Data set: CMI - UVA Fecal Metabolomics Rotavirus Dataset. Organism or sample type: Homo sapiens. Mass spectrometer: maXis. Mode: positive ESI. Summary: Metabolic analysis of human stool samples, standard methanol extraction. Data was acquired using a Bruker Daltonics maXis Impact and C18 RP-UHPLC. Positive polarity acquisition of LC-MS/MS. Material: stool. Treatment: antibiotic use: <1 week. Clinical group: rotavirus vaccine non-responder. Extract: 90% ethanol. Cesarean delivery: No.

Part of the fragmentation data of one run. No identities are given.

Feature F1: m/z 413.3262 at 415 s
mz,intensity
99.111,70
107.089,86
116.071,88
119.088,83
134.107,70
137.055,107
143.976,99
164.081,91
179.017,73
191.068,73
196.125,94
197.128,83
203.093,86
226.075,81
253.102,75
273.785,109
301.230,88
302.214,112
330.873,94
371.216,99
393.351,99
413.327,999

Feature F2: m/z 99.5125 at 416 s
mz,intensity
78.996,123
83.999,61
88.005,692
88.064,28
89.003,107
92.124,50
93.003,45
96.007,50
97.010,999
98.008,187

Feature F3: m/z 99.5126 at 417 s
mz,intensity
76.019,70
87.004,114
88.005,535
89.002,52
93.002,59
94.916,53
96.010,36
97.010,999
98.006,192

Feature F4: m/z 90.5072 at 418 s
mz,intensity
85.000,559
87.003,483
88.003,999
88.024,473
89.002,193

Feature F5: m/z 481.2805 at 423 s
mz,intensity
105.032,53
109.099,55
118.086,57
162.915,62
172.060,53
185.124,72
197.078,57
207.111,67
210.163,53
257.231,63
264.199,60
292.269,50
303.806,60
308.214,58
331.227,53
335.206,60
388.740,92
427.323,53
455.989,70
479.254,120
479.334,88
481.278,999

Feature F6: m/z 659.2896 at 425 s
mz,intensity
83.087,92
105.037,92
141.060,81
179.071,78
181.126,131
184.004,81
213.164,115
216.916,90
217.099,81
277.197,83
278.177,85
289.154,81
305.220,78
311.152,111
313.269,125
337.105,134
425.331,90
453.303,83
548.596,99
602.331,92
657.468,113
659.288,999

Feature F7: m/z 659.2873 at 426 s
mz,intensity
95.088,120
97.104,59
105.035,52
155.083,50
178.119,49
195.029,52
195.139,52
205.174,58
245.139,53
250.231,72
327.162,49
336.909,53
337.107,68
353.156,47
399.247,52
403.290,47
453.223,68
464.327,46
489.347,49
514.497,47
589.075,50
659.289,999

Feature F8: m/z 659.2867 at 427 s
mz,intensity
109.094,137
135.119,134
149.060,134
159.119,148
174.101,134
177.169,148
181.083,162
201.058,137
204.143,169
239.080,165
246.006,144
254.016,144
265.806,148
280.061,172
349.278,186
423.750,148
452.336,130
457.230,130
475.353,134
583.688,130
656.654,165
659.287,999

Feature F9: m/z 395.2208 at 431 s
mz,intensity
98.974,229
115.967,371
116.973,270
131.001,276
140.001,239
140.985,201
143.003,195
153.020,248
173.013,346
174.992,986
177.012,242
184.985,248
189.012,418
191.005,327
195.066,223
311.144,242
313.172,305
331.177,550
349.187,650
351.188,565
367.200,999
369.192,217

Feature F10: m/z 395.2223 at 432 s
mz,intensity
126.971,131
129.996,124
152.994,157
155.014,152
156.026,128
169.032,124
174.990,250
176.987,335
185.013,131
189.007,131
191.028,233
241.073,166
313.176,269
315.170,212
331.182,828
349.191,571
350.203,164
351.195,288
367.203,999
368.206,145
369.198,197
372.210,145

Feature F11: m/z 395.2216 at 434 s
mz,intensity
83.087,176
119.987,171
123.045,222
133.000,185
144.982,462
155.044,240
156.986,227
174.988,356
175.150,176
185.014,268
191.018,384
199.159,176
219.018,217
247.185,240
313.169,495
317.121,180
331.185,504
332.179,278
349.158,222
349.198,449
367.202,999
369.199,314

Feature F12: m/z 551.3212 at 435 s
mz,intensity
95.009,75
105.037,73
115.965,241
135.973,70
191.002,63
201.160,72
209.008,60
216.057,83
223.063,72
281.055,86
285.011,78
297.081,103
299.062,68
355.064,69
365.121,78
371.103,161
429.087,66
449.256,76
455.714,62
473.001,98
507.558,65
551.324,999

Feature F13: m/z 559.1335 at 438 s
mz,intensity
182.993,59
185.881,63
217.097,63
223.064,130
224.070,109
225.045,116
227.028,61
228.838,53
248.987,67
251.907,66
261.192,87
279.045,58
283.784,53
284.999,56
373.100,59
379.813,69
509.294,55
510.462,61
539.407,64
540.399,67
556.415,69
559.134,999

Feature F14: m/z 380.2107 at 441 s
mz,intensity
116.948,218
121.067,173
130.998,530
132.994,229
139.006,229
140.986,248
143.000,195
158.999,188
161.099,229
169.015,304
170.997,619
174.993,278
176.990,233
183.050,188
189.006,619
199.028,176
203.023,285
209.083,207
337.171,274
339.189,484
341.179,218
357.197,999

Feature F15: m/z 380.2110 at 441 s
mz,intensity
105.030,171
140.985,269
170.997,349
174.991,432
177.001,200
183.037,174
185.011,189
189.005,320
190.996,196
199.029,211
217.040,211
227.060,171
237.119,272
243.069,229
245.072,247
311.154,164
335.150,185
339.188,443
341.182,272
357.194,999
358.199,218
359.190,447

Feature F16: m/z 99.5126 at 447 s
mz,intensity
88.005,570
88.993,100
97.010,999
98.005,290

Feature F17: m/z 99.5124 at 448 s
mz,intensity
75.944,42
76.932,97
78.998,252
79.998,60
83.995,54
84.945,63
88.004,556
89.003,145
93.002,84
97.010,999
98.008,481

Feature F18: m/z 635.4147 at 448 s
mz,intensity
119.090,62
124.090,56
138.065,100
139.114,55
143.033,77
145.102,59
158.968,49
185.037,51
193.124,52
241.157,52
283.833,56
325.210,61
353.251,79
365.136,49
386.988,55
389.186,56
402.746,58
426.379,55
513.382,75
559.283,59
632.518,58
635.419,999

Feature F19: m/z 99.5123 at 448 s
mz,intensity
78.996,51
79.997,114
83.996,129
84.946,61
88.003,722
89.003,179
93.002,95
97.009,999
98.009,186

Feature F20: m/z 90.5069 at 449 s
mz,intensity
88.006,999
88.505,484

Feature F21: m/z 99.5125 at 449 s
mz,intensity
78.998,63
79.995,28
84.000,39
88.004,383
88.956,39
89.004,125
93.002,31
97.010,999
98.008,251

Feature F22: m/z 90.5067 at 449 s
mz,intensity
83.995,999
86.506,615

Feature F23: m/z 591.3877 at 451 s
mz,intensity
111.074,28
123.052,27
123.081,32
149.061,29
150.062,31
156.048,38
158.067,34
161.135,27
181.088,27
209.119,31
214.082,30
232.089,30
259.110,33
310.129,30
440.721,34
443.991,27
448.317,30
469.337,49
540.948,38
588.434,33
589.461,36
591.387,999

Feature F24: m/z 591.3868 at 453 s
mz,intensity
99.116,35
139.118,26
149.061,47
180.077,27
181.085,26
197.083,37
211.154,26
286.824,25
383.218,27
405.222,25
468.231,23
469.367,24
471.292,26
505.692,25
514.625,29
543.664,28
572.317,25
589.355,28
589.385,28
589.421,33
589.564,39
591.388,999

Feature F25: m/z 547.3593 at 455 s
mz,intensity
77.006,22
95.009,26
105.037,24
115.968,31
123.045,28
149.060,35
175.110,26
190.909,24
213.057,21
233.086,27
285.006,22
331.307,29
337.112,65
347.782,22
368.269,36
368.754,28
392.371,24
480.993,38
509.405,28
516.986,28
524.149,22
547.365,999

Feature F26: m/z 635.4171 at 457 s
mz,intensity
109.094,94
157.064,58
169.086,63
177.218,60
180.959,60
194.113,132
196.077,62
227.187,58
230.822,65
247.245,63
253.923,58
277.180,58
288.113,58
321.199,60
327.227,58
337.116,60
391.221,82
409.152,58
547.653,72
632.470,82
633.141,163
635.416,999

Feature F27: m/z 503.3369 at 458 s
mz,intensity
97.068,87
100.072,64
117.959,78
119.087,49
161.132,61
170.960,70
183.104,93
187.026,61
189.913,91
257.244,59
261.072,55
306.004,53
337.106,70
353.071,53
363.011,61
371.879,70
400.747,72
405.232,51
495.120,55
501.411,66
501.447,63
503.332,999

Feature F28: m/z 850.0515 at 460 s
mz,intensity
121.096,84
123.077,95
151.114,84
157.013,108
157.101,97
186.960,81
207.041,95
215.970,88
234.963,103
246.929,130
266.930,114
292.974,81
392.804,86
505.350,134
531.700,95
563.959,130
655.955,81
675.977,258
716.912,90
808.003,999
809.007,220
850.060,112

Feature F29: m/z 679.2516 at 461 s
mz,intensity
121.104,96
127.153,82
137.085,72
148.977,80
149.055,94
160.984,76
207.210,68
218.902,108
267.000,78
267.082,84
337.100,339
338.111,138
339.121,134
345.289,84
365.097,74
365.135,999
366.082,74
366.138,191
394.977,78
577.322,74
603.551,82
677.517,78

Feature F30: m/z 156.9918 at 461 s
mz,intensity
76.933,61
84.933,145
98.039,80
115.965,999
132.941,92
133.980,188
135.974,157
137.924,107
139.073,145
141.093,172
142.979,130
146.972,115
